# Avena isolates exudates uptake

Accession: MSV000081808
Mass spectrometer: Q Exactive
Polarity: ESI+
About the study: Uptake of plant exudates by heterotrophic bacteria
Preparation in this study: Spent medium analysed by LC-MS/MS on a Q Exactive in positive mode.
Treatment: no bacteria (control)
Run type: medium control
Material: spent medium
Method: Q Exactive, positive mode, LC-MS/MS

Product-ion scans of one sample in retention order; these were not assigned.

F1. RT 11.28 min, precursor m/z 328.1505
98.9850,252
114.0557,129
174.9929,80
176.9901,25
183.1135,39
185.0927,49
210.1245,44
227.1034,674
228.1060,48
238.1194,28
252.9983,16
282.1458,16
286.1410,27
328.1513,1000

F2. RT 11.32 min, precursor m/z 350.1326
134.0197,15
156.0767,17
165.0646,48
212.8708,11
234.1221,202
235.1252,12
249.0856,141
266.1117,13
278.1122,490
279.1157,20
322.1387,187
350.1336,1000

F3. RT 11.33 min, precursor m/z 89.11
70.0662,226
72.0455,160
72.0818,1000

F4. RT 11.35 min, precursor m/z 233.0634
55.9249,24
81.0393,26
86.0610,30
90.9631,25
101.9690,30
112.0740,163
132.0660,40
144.9937,393
161.9001,30
174.0769,1000
233.0638,411

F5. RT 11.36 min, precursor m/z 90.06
72.0454,116
72.0818,1000
73.0852,43

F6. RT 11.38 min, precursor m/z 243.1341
70.0661,28
84.0454,615
86.0974,822
116.0716,23
127.0874,25
129.0662,39
130.9388,61
132.1025,1000
133.1059,33
141.0665,80
187.0011,28
197.1293,854
198.1325,74
221.0448,31
226.1202,105
227.1035,126
243.1356,303

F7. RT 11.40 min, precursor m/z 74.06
56.0506,1000
57.0346,361
74.0611,805

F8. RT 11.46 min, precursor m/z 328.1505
98.9850,79
114.0556,109
168.0659,14
174.9932,23
183.1138,33
185.0930,38
196.0725,75
210.1246,41
227.1034,667
228.1063,50
238.1191,32
282.1447,28
286.1409,33
310.1404,17
328.1515,1000

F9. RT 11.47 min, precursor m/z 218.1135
70.0662,72
83.0613,159
84.0453,236
90.0559,507
101.0720,164
115.0876,25
129.0665,62
155.0710,23
155.0818,135
158.0814,21
172.0975,23
174.0082,29
183.0772,51
200.1037,1000
201.0879,642
202.0909,54
218.1128,22

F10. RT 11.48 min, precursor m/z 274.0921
68.9071,23
70.0662,302
75.8778,21
82.0138,28
84.0454,39
97.0292,532
109.0291,38
114.0553,29
127.0396,44
127.0870,249
130.0505,1000
142.0504,269
154.0501,33
155.0820,219
164.0711,32
169.0974,32
172.8652,25
184.0446,26
192.0664,116
200.1521,22
203.1030,24
206.1950,25
211.0701,49
224.1189,26
226.0719,350
233.0648,40
234.0776,56
238.0475,29
238.0719,735
239.0743,33
256.0827,412
256.1296,129
257.0852,28
274.0927,236

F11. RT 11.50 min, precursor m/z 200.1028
69.0709,64
74.0974,342
83.0613,837
84.0453,371
86.0974,20
90.0559,487
100.0768,106
111.1178,51
114.0555,17
129.0662,18
154.0981,108
155.0821,108
156.0660,22
165.0666,21
183.0772,64
200.1040,1000

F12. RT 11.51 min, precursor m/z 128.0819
69.0346,13
81.0457,23
82.0660,60
83.0613,271
86.0610,568
87.0643,15
111.0560,119
128.0824,1000

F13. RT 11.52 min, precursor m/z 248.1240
56.0508,37
58.0662,26
66.9150,27
69.9658,23
74.0610,663
84.0453,161
86.0973,135
88.0402,60
101.0716,30
109.9428,23
119.0822,162
120.0661,103
123.8605,26
130.0503,312
132.1021,213
141.1030,35
147.0768,1000
166.0874,31
170.0449,333
178.9258,27
187.1083,98
201.1241,210
212.0913,37
213.0885,133
230.1142,342
231.0983,328
248.1248,598

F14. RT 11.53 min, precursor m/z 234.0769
60.0454,36
87.8926,26
95.1177,28
112.0738,406
117.9263,34
121.9225,29
130.0498,35
144.9935,1000
166.0237,31
174.0766,146
234.0780,666

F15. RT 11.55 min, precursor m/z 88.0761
70.0661,326
72.0454,47
72.0818,261
88.0766,1000

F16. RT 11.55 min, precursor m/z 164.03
62.9828,495
69.9373,20
82.0662,35
84.8812,22
85.0292,40
100.0762,28
105.0343,82
118.0869,42
119.0197,120
120.0038,1000
124.0250,28
142.0354,353
146.9670,21
160.0458,43
164.0300,649

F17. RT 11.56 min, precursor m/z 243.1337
84.0453,599
86.0973,704
94.0889,20
116.0716,33
122.8566,24
129.0664,189
130.9393,106
132.1025,639
141.0659,30
168.0787,51
183.0778,23
197.1291,1000
198.1321,25
207.9476,23
214.0180,22
225.0875,118
226.1199,91
227.1027,83
243.1349,191

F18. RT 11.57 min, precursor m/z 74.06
56.0506,1000
57.0346,341
74.0610,781

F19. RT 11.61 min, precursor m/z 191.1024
62.0611,1000
84.0453,204
127.0872,27
128.0712,303
130.0503,184
149.0237,58
173.0924,146
174.0765,520
191.1031,240

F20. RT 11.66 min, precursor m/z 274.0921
70.0661,39
84.0453,46
97.0292,441
109.0294,33
127.0397,38
130.0504,1000
141.1029,33
142.0504,187
154.0504,23
155.0822,20
164.0705,24
192.0660,86
212.8478,23
226.0714,276
233.0674,23
234.0772,45
238.0718,708
239.0740,39
252.3021,22
256.0819,395
257.0855,22
274.0927,195

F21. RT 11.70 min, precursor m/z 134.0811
70.0661,604
71.0502,1000
72.0535,25
74.0246,30
88.0766,720
116.0714,88
134.0817,203

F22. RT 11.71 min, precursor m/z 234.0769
112.0740,397
144.9936,1000
154.8483,32
174.0773,67
193.2237,33
217.0564,56
234.0779,767

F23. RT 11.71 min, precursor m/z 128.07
55.0554,22
56.0506,21
69.0345,73
81.0458,22
82.0660,208
83.0614,88
84.0454,280
86.0610,1000
87.0644,22
100.0765,134
110.0609,104
111.0560,206
128.0713,519

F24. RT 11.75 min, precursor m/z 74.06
56.0506,1000
57.0346,201
74.0611,542

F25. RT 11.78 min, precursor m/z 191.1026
62.0612,1000
84.0454,207
127.0872,22
128.0713,287
130.0505,186
173.0929,145
174.0769,490
191.1032,191

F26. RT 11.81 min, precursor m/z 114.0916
53.0032,12
68.0505,135
69.0344,15
69.0709,50
70.0661,28
71.0865,6
72.0819,14
79.0552,58
83.0866,8
86.0608,11
86.0975,6
95.0612,29
96.0818,53
97.0657,13
98.9433,7
114.0921,1000

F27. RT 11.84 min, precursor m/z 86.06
53.0034,55
68.0506,61
69.0346,1000
70.0378,21
86.0610,346

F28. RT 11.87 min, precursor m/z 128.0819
69.0344,27
83.0614,16
84.0454,15
86.0610,625
87.0449,25
87.0642,15
111.0560,118
128.0824,1000

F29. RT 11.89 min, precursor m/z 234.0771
88.0224,42
112.0740,254
144.9936,1000
162.0861,40
181.9745,36
188.2378,49
212.8380,43
234.0777,613

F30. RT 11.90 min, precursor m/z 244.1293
70.0662,1000
130.0506,88
147.0770,615
160.0281,48
178.0391,21
227.1037,96
244.1301,648

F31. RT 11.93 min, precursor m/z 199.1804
69.0709,195
72.0453,21
74.0975,1000
95.0612,30
100.0766,302
111.1178,147
117.1032,29
175.9859,80
199.1814,592

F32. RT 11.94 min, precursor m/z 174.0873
60.0567,52
70.0662,480
71.0502,95
71.0695,21
88.0766,21
98.9851,106
112.0877,28
114.0557,1000
115.0589,46
116.0713,64
128.0713,59
130.0980,25
157.0615,31
174.0882,337

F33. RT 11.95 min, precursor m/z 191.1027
62.0612,1000
84.0454,199
128.0713,290
130.0507,188
149.0239,92
173.0928,141
174.0768,555
191.1030,181

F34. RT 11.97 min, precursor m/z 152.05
58.0663,194
59.0741,215
152.0476,1000

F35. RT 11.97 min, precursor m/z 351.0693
60.0566,51
96.9688,46
104.0715,339
108.8479,60
129.1026,59
248.1396,332
266.1510,133
311.0059,62
325.9256,72
351.0702,1000

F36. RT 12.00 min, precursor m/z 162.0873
72.0455,43
74.0257,33
85.0125,29
85.0292,71
92.8741,36
98.0609,208
103.0396,43
105.0343,162
108.8464,36
116.0715,216
116.0824,188
120.0664,263
144.0664,187
145.0613,38
162.0880,1000

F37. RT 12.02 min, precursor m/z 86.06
53.0034,51
68.0506,50
69.0346,1000
86.0610,283

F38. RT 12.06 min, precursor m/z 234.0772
74.0611,479
88.0227,44
112.0738,328
133.0619,381
133.0708,55
144.9935,1000
152.1058,40
166.9317,44
217.0827,49
234.0779,652

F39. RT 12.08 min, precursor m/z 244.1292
70.0662,1000
130.0504,64
147.0769,580
160.0291,108
178.0390,26
227.1035,158
244.1301,813

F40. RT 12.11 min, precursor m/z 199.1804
69.0710,132
74.0974,1000
95.0609,25
100.0766,331
111.1174,170
117.1029,22
175.9862,107
199.1812,697
